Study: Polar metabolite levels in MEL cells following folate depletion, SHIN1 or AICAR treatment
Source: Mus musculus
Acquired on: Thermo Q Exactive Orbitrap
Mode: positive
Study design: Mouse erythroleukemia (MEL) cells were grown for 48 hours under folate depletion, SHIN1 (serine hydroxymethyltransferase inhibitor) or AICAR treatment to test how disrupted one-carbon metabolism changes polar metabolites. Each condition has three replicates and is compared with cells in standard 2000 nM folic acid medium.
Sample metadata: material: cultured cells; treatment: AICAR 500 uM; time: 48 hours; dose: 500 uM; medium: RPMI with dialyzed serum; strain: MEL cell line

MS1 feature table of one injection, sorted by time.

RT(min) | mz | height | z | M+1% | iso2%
9.42 | 298.040 | 8.8e5 | 1 | 8 | -
9.42 | 74.024 | 7.2e5 | - | - | -
9.42 | 134.058 | 6.3e5 | - | - | -
9.42 | 194.066 | 5.2e5 | - | - | -
9.42 | 124.059 | 4.5e5 | - | - | -
9.42 | 389.178 | 4.4e5 | 1 | 7 | -
9.42 | 155.010 | 3.6e5 | - | - | -
9.42 | 263.003 | 3.2e5 | - | - | -
9.42 | 157.061 | 3.0e5 | - | - | -
9.42 | 378.084 | 2.9e5 | 1 | 21 | -
9.42 | 457.158 | 2.9e5 | - | - | -
9.42 | 246.181 | 2.4e5 | - | - | -
9.44 | 383.039 | 5.1e5 | 1 | 19 | -
9.44 | 323.145 | 4.2e5 | 1 | 5 | -
9.44 | 493.111 | 3.7e5 | 1 | 24 | -
9.46 | 177.025 | 8.5e5 | - | - | -
9.46 | 129.018 | 5.9e5 | - | - | -
9.46 | 171.017 | 4.6e5 | - | - | -
9.46 | 133.067 | 4.1e5 | - | - | -
9.46 | 231.098 | 3.4e5 | - | - | -
9.46 | 207.061 | 3.2e5 | - | - | -
9.46 | 95.013 | 2.6e5 | - | - | -
9.46 | 209.077 | 2.5e5 | - | - | -
9.48 | 361.183 | 1.1e6 | 1 | 14 | -
9.50 | 233.077 | 2.1e6 | - | - | -
9.50 | 188.019 | 1.3e6 | - | - | -
9.50 | 192.050 | 1.3e6 | - | - | -
9.50 | 268.103 | 1.2e6 | 1 | 12 | -
9.50 | 344.066 | 8.2e5 | 1 | 9 | -
9.50 | 190.108 | 8.1e5 | - | - | -
9.50 | 112.051 | 6.1e5 | - | - | -
9.50 | 334.125 | 6.0e5 | 1 | 12 | -
9.50 | 420.107 | 4.9e5 | 1 | 21 | -
9.50 | 255.059 | 4.8e5 | - | - | -
9.50 | 365.130 | 4.3e5 | - | - | -
9.50 | 329.062 | 4.0e5 | 1 | 6 | -
9.50 | 322.125 | 3.9e5 | - | - | -
9.50 | 210.061 | 3.6e5 | - | - | -
9.50 | 205.082 | 3.6e5 | - | - | -
9.50 | 215.066 | 3.2e5 | - | - | -
